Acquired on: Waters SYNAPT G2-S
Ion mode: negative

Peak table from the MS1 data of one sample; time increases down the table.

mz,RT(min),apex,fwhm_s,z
397.0868,3.58,2.7e5,13,-
331.0950,3.58,2.1e5,10,-
382.0684,3.58,1.5e5,9,-
379.0688,3.58,1.3e5,6,-
337.0542,3.58,1.2e5,21,-
216.0318,3.58,1.0e5,11,-
209.0458,3.58,8.2e4,17,-
262.0761,3.58,3.4e4,19,-
177.9987,3.61,1.6e5,8,-
488.0428,3.61,7.3e4,13,-
462.1163,3.61,3.8e4,11,-
460.1091,3.64,4.6e5,8,-
107.0497,3.64,4.5e5,10,-
643.0967,3.64,7.7e4,19,-
349.9935,3.64,4.1e4,14,-
291.0166,3.68,5.0e5,10,-
614.8831,3.68,4.6e5,14,-
366.9210,3.68,4.3e5,12,-
695.1588,3.68,4.1e5,10,1
502.9618,3.68,3.0e5,12,-
382.8828,3.68,2.3e5,12,-
365.0237,3.68,1.0e5,17,-
460.0078,3.68,6.7e4,27,-
243.1345,3.71,3.3e5,8,-
349.1041,3.71,2.1e5,14,-
428.9710,3.71,1.1e5,21,-
176.9212,3.71,9.3e4,12,-
612.0449,3.71,9.2e4,17,-
156.0663,3.74,4.7e5,15,1
116.0349,3.74,3.5e5,14,-
404.0258,3.74,1.5e5,36,-
163.0395,3.74,1.1e5,11,-
619.0675,3.74,9.5e4,8,-
135.0445,3.74,7.8e4,11,-
464.8789,3.74,6.4e4,17,-
371.0967,3.78,5.1e5,8,-
383.0941,3.78,2.3e5,13,-
284.1192,3.78,2.2e5,17,-
567.1054,3.78,1.7e5,11,-
186.0759,3.78,1.6e5,12,-
322.0865,3.81,2.2e5,11,-
252.9726,3.81,9.1e4,13,-
124.0067,3.81,8.8e4,9,-
274.0380,3.85,4.9e5,11,-
323.0784,3.85,4.4e5,13,-
259.0300,3.85,2.3e5,13,-
226.0156,3.85,2.2e5,13,-
263.0182,3.85,2.0e5,23,-
302.1373,3.85,1.1e5,15,-
277.0408,3.85,9.7e4,15,-
202.0163,3.89,2.8e5,9,-
258.0434,3.89,2.7e5,11,-
319.0478,3.89,1.0e5,19,-
165.0205,3.89,7.0e4,19,-
332.0424,3.92,3.5e5,17,-
630.9226,3.92,2.9e5,8,-
121.0290,3.92,2.1e5,15,-
153.0498,3.92,1.9e5,15,-
272.9855,3.92,1.2e5,13,-
294.0988,3.96,1.7e5,8,-
257.0087,3.96,1.5e5,14,-
365.0177,3.96,1.1e5,23,-
271.9971,3.96,5.8e4,16,-
458.9811,3.99,4.1e5,12,1
292.9390,3.99,2.9e5,23,-
572.9185,3.99,1.5e5,8,-
498.8720,3.99,1.1e5,14,-
574.9124,3.99,1.0e5,10,-
370.9646,3.99,9.0e4,19,-
218.8867,3.99,5.2e4,17,-
438.0988,3.99,4.0e4,17,-
387.0567,4.03,4.0e5,12,-
357.0785,4.03,3.5e5,8,-
190.0525,4.03,1.8e5,12,-
382.9486,4.03,1.6e5,16,-
428.0921,4.03,1.1e5,19,-
206.9778,4.06,4.8e5,21,-
176.9211,4.06,9.8e4,14,-
137.0599,4.09,3.3e5,11,-
129.0551,4.09,1.6e5,19,-
179.8811,4.09,6.9e4,30,-
241.9778,4.13,4.2e5,11,-
264.0863,4.13,2.8e5,14,-
472.9563,4.13,2.6e5,11,-
282.9877,4.13,1.7e5,13,-
450.1066,4.13,1.7e5,17,-
278.0670,4.16,3.8e5,17,-
365.0929,4.16,3.4e5,17,-
396.9267,4.16,2.8e5,21,-
537.1008,4.16,1.2e5,25,-
562.9540,4.16,5.5e4,11,-
514.9908,4.20,4.6e5,11,-
365.0126,4.20,4.5e5,11,-
234.0794,4.20,3.8e5,13,-
412.8900,4.20,1.7e5,15,-
304.0839,4.20,6.8e4,11,-
227.9961,4.24,4.9e5,13,-
276.9991,4.24,1.9e5,15,-
152.0168,4.24,1.5e5,9,-
162.0224,4.24,1.2e5,15,-
605.0554,4.24,8.7e4,13,-
234.9870,4.27,2.0e5,15,-
290.0636,4.27,1.1e5,15,-
362.9824,4.31,4.7e5,10,-
297.1451,4.31,4.0e5,6,-
188.0331,4.31,3.8e5,8,-
529.0237,4.31,3.6e5,15,-
509.0553,4.31,1.8e5,8,-
345.1052,4.31,1.8e5,10,-
397.0655,4.31,4.8e4,19,-
180.0422,4.34,2.8e5,6,-
218.9964,4.34,2.2e5,19,-
163.0391,4.34,1.1e5,8,-
339.9970,4.34,8.2e4,16,-
277.0751,4.34,7.3e4,11,-
113.0237,4.38,5.0e5,8,-
258.9912,4.38,4.7e5,28,-
173.0994,4.38,4.1e5,8,-
457.1251,4.38,3.5e5,10,-
124.0067,4.38,2.7e5,10,-
148.0419,4.38,1.8e5,12,-
123.0441,4.38,1.8e5,23,-
200.0911,4.38,1.6e5,12,-
282.9861,4.38,1.1e5,8,-
408.1297,4.38,6.6e4,15,-
353.0752,4.41,4.6e5,6,-
233.0838,4.41,4.4e5,10,-
546.9968,4.41,2.6e5,10,-
601.0921,4.41,1.9e5,14,-
289.0861,4.41,1.4e5,10,-
150.0321,4.41,6.2e4,8,-
291.0144,4.44,4.2e5,15,-
397.0764,4.44,1.4e5,21,-
339.0671,4.44,7.7e4,19,-
582.0528,4.48,3.3e5,11,-
267.1318,4.48,1.4e5,13,-
210.9915,4.48,1.3e5,17,-
558.0619,4.48,7.3e4,13,-
511.9668,4.51,3.0e5,9,-
175.0245,4.51,2.2e5,17,-
537.0859,4.51,1.2e5,19,-
228.0823,4.51,1.1e5,13,-
466.0491,4.51,4.9e4,11,-
373.0787,4.54,3.9e5,21,-
427.0547,4.54,2.7e5,13,-
441.0700,4.54,1.6e5,15,-
131.0370,4.54,9.7e4,32,-
423.0536,4.59,4.4e5,13,-
188.0919,4.59,3.9e5,11,-
422.0443,4.59,2.1e5,15,-
942.9019,4.59,1.4e5,17,-
611.9790,4.59,1.2e5,21,-
359.0314,4.59,1.1e5,26,-
307.0847,4.59,9.1e4,15,-
432.0148,4.59,8.9e4,11,-
633.1355,4.59,7.4e4,19,-
379.0333,4.62,2.5e5,16,-
659.9890,4.62,2.4e5,25,-
689.9383,4.62,2.1e5,27,-
690.9462,4.62,2.0e5,23,-
320.9563,4.62,1.5e5,26,-
661.9869,4.62,1.2e5,21,-
679.9816,4.62,8.9e4,19,-
179.8816,4.62,6.4e4,36,-
347.0852,4.62,5.8e4,25,-
697.9537,4.66,4.9e5,27,1
926.9174,4.66,4.2e5,27,-
230.1006,4.66,3.5e5,15,-
297.0597,4.66,2.4e5,8,-
163.0392,4.66,1.7e5,17,-
119.0510,4.66,1.3e5,10,-
478.9273,4.66,1.0e5,17,-
365.0152,4.66,1.0e5,30,-
120.0454,4.66,5.7e4,27,-
291.9565,4.69,4.6e5,30,-
343.0386,4.69,3.8e5,25,-
267.0523,4.69,3.0e5,10,-
166.0623,4.69,2.2e5,12,-
413.0680,4.69,2.2e5,14,-
457.0710,4.69,2.1e5,10,-
695.9425,4.69,2.0e5,21,-
176.9215,4.69,1.9e5,28,-
327.0362,4.69,1.6e5,14,-
224.0016,4.69,1.6e5,10,-
181.0856,4.69,1.2e5,8,-
121.0290,4.69,7.9e4,25,-
912.9624,4.69,5.7e4,17,-
401.0784,4.69,4.7e4,17,-
270.0438,4.73,4.0e5,12,-
864.1027,4.73,3.6e5,19,-
659.2100,4.73,2.2e5,19,-
896.0305,4.73,2.1e5,14,-
615.0968,4.73,2.0e5,15,-
491.0458,4.73,2.0e5,16,-
164.0463,4.73,1.9e5,12,-
241.0024,4.73,1.8e5,23,-
682.9768,4.73,1.8e5,32,-
560.9169,4.73,1.6e5,16,-
865.0941,4.73,1.5e5,12,-
811.8690,4.73,8.6e4,18,-
461.0372,4.73,7.5e4,19,-
431.0209,4.76,4.2e5,27,-
407.0598,4.76,3.9e5,28,-
453.0607,4.76,3.1e5,21,-
338.0901,4.76,2.5e5,19,-
189.1113,4.76,1.8e5,10,-
928.9151,4.76,1.5e5,10,-
651.0930,4.76,1.4e5,10,-
284.0242,4.76,9.9e4,10,-
227.9948,4.76,8.6e4,17,-
409.0872,4.79,2.2e5,17,-
209.0448,4.79,2.0e5,15,-
566.9358,4.79,1.3e5,10,-
291.0132,4.83,4.1e5,15,-
355.0649,4.83,4.1e5,21,-
220.9932,4.83,3.4e5,15,-
327.0454,4.83,1.8e5,17,-
191.0266,4.83,1.4e5,13,-
664.0318,4.83,6.1e4,17,-
151.0754,4.83,4.9e4,8,-
270.9893,4.86,4.5e5,13,-
542.0775,4.86,1.1e5,19,-
283.9304,4.86,7.0e4,15,-
211.0595,4.86,5.2e4,10,-
615.1253,4.89,5.1e5,15,-
541.9500,4.89,2.4e5,13,-
134.0371,4.89,1.5e5,13,-
247.9674,4.89,1.5e5,17,-
178.0245,4.89,1.3e5,9,-
297.0018,4.89,9.1e4,11,-
168.0117,4.89,4.8e4,11,-
381.0776,4.94,9.6e4,13,-
309.0102,4.97,4.6e5,11,-
271.0465,4.97,4.5e5,13,-
181.0856,4.97,2.9e5,8,-
252.0874,4.97,2.7e5,7,-
347.9258,4.97,1.7e5,42,-
172.0975,4.97,1.5e5,11,-
329.0304,4.97,1.4e5,9,-
232.0289,4.97,1.0e5,19,-
543.0492,4.97,9.7e4,23,-
496.0371,5.01,3.9e5,6,-
228.1236,5.01,3.4e5,8,-
611.1101,5.01,3.1e5,13,-
166.0617,5.01,3.0e5,13,-
280.9950,5.01,1.2e5,8,-
431.0721,5.01,1.0e5,12,-
288.0928,5.01,5.5e4,19,-
545.0950,5.04,3.6e5,10,-
202.1078,5.04,2.6e5,6,-
670.1195,5.04,2.2e5,10,-
121.0651,5.04,8.9e4,12,-
119.0500,5.04,7.5e4,14,-
262.0074,5.07,4.8e5,8,-
541.1136,5.07,2.3e5,10,-
258.1340,5.11,5.3e5,6,-
149.0602,5.11,4.6e5,21,-
279.1009,5.11,4.3e5,15,-
587.1062,5.11,1.9e5,17,-
226.1071,5.11,1.2e5,23,-
290.0298,5.14,3.0e5,11,-
261.1219,5.14,2.9e5,12,-
150.0319,5.14,2.3e5,12,-
210.0764,5.14,2.0e5,8,-
336.1144,5.14,1.6e5,14,-
266.9923,5.14,1.3e5,10,-
349.9967,5.18,2.1e5,16,-
388.0206,5.18,1.8e5,23,-
192.9628,5.18,1.6e5,23,-
601.1840,5.18,1.4e5,13,-
137.0600,5.18,1.2e5,16,-
435.1379,5.21,5.0e5,9,-
308.0792,5.21,5.0e5,15,-
469.0851,5.21,4.7e5,11,-
525.1194,5.21,3.6e5,11,-
302.0709,5.21,3.2e5,11,-
290.9836,5.21,3.0e5,17,-
441.0574,5.21,1.6e5,19,-
290.1050,5.24,4.0e5,15,-
224.0779,5.24,3.5e5,9,-
633.1408,5.24,2.4e5,15,-
302.0672,5.24,2.3e5,19,-
224.0016,5.24,2.2e5,31,-
226.0166,5.24,1.9e5,21,-
289.0391,5.24,1.7e5,17,-
330.0127,5.24,1.7e5,21,-
421.0504,5.24,1.4e5,19,-
552.1731,5.24,1.4e5,17,-
181.0135,5.24,1.2e5,9,-
228.1243,5.29,4.9e5,9,-
171.1017,5.29,3.5e5,9,-
236.9895,5.29,3.2e5,9,-
287.0208,5.29,2.9e5,13,-
301.1319,5.29,2.0e5,13,-
446.9988,5.29,2.0e5,15,-
202.1078,5.29,2.0e5,9,-
221.0471,5.29,1.8e5,15,-
242.9974,5.32,3.4e5,15,-
339.0669,5.32,1.3e5,8,-
219.0699,5.32,1.2e5,15,-
254.0128,5.36,3.5e5,8,-
151.0400,5.36,3.0e5,13,-
230.0194,5.36,1.4e5,12,-
533.1648,5.36,6.7e4,10,-
370.1317,5.39,4.4e5,8,-
377.1449,5.39,3.7e5,12,-
238.1071,5.39,3.3e5,8,-
565.1510,5.39,3.2e5,16,-
408.0594,5.39,2.9e5,15,-
368.0957,5.39,2.8e5,8,-
373.1101,5.39,2.7e5,17,-
325.0374,5.39,2.6e5,10,-
196.0071,5.39,2.5e5,24,-
381.0695,5.39,2.3e5,17,-
445.2001,5.39,2.2e5,10,-
279.0010,5.39,2.1e5,17,-
195.0646,5.39,1.9e5,23,-
427.1354,5.39,1.9e5,21,-
285.0078,5.39,1.8e5,33,-
211.0617,5.39,1.8e5,19,-
239.0993,5.39,1.7e5,13,-
431.0503,5.39,1.6e5,21,-
441.1025,5.39,1.6e5,21,-
437.0830,5.39,1.5e5,14,-
216.9101,5.39,1.5e5,67,-
651.1864,5.39,1.4e5,13,-
445.0458,5.39,1.3e5,10,-
243.1252,5.39,1.2e5,15,-
197.0137,5.39,6.5e4,8,-
304.0834,5.42,4.2e5,19,-
300.1364,5.42,3.4e5,8,-
469.0445,5.42,2.4e5,21,-
405.0512,5.42,2.1e5,16,-
711.1708,5.42,1.6e5,17,-
380.0582,5.42,1.2e5,23,-
543.2414,5.42,1.2e5,23,-
525.2246,5.42,1.1e5,8,-
529.2557,5.42,7.0e4,10,-
521.1139,5.46,4.8e5,12,-
343.1371,5.46,4.6e5,14,-
361.1458,5.46,3.3e5,32,-
489.1251,5.46,2.8e5,12,-
288.0913,5.46,2.5e5,21,-
265.0749,5.46,2.4e5,12,-
309.0963,5.46,2.4e5,23,-
241.1193,5.46,2.3e5,14,-
543.0969,5.46,2.3e5,12,-
207.0683,5.46,2.0e5,10,-
365.1360,5.46,1.7e5,14,-
218.0122,5.46,1.6e5,15,-
515.0824,5.46,1.5e5,8,-
270.0102,5.46,1.4e5,10,-
355.1059,5.46,7.4e4,8,-
463.0802,5.46,7.0e4,12,-
638.1629,5.49,4.9e5,6,-
268.0282,5.49,2.7e5,10,-
379.1552,5.49,2.4e5,21,-
187.0969,5.49,1.0e5,10,-
205.1083,5.53,4.4e5,8,-
300.0743,5.53,2.2e5,10,-
372.1309,5.53,1.5e5,11,-
323.0769,5.53,9.0e4,14,-
233.0120,5.56,4.3e5,15,-
306.0984,5.56,3.4e5,13,-
292.1213,5.56,2.5e5,25,-
303.1022,5.56,1.6e5,8,-
508.1910,5.56,1.5e5,13,-
267.0908,5.59,2.9e5,38,-
199.0969,5.64,3.0e5,13,-
427.2104,5.64,2.7e5,13,-
408.0875,5.64,1.6e5,11,-
319.0814,5.67,2.0e5,8,-
507.1862,5.67,1.2e5,23,-
417.1631,5.67,6.5e4,17,-
556.0833,5.71,4.6e5,15,-
221.0479,5.71,3.0e5,13,-
367.2101,5.71,2.9e5,15,-
540.1160,5.74,4.9e5,15,-
357.1191,5.74,3.5e5,10,-
539.2082,5.74,3.3e5,21,-
445.2099,5.74,2.6e5,15,-
204.0688,5.74,2.4e5,17,-
169.0863,5.74,1.2e5,8,-
213.0767,5.77,4.6e5,6,-
257.0484,5.77,4.0e5,12,-
351.0683,5.77,3.9e5,12,-
185.0273,5.77,3.2e5,28,-
550.1532,5.77,1.8e5,14,-
541.2177,5.77,1.7e5,17,-
402.1666,5.77,8.0e4,12,-
309.1009,5.81,5.2e5,8,-
381.0608,5.81,5.0e5,14,-
419.0062,5.81,4.8e5,8,-
261.0439,5.81,4.3e5,17,-
261.0030,5.81,2.6e5,25,-
278.9970,5.81,1.9e5,12,-
224.0026,5.81,1.5e5,21,-
201.1121,5.81,1.3e5,36,-
111.0086,5.81,9.5e4,49,-
283.9870,5.81,8.0e4,10,-
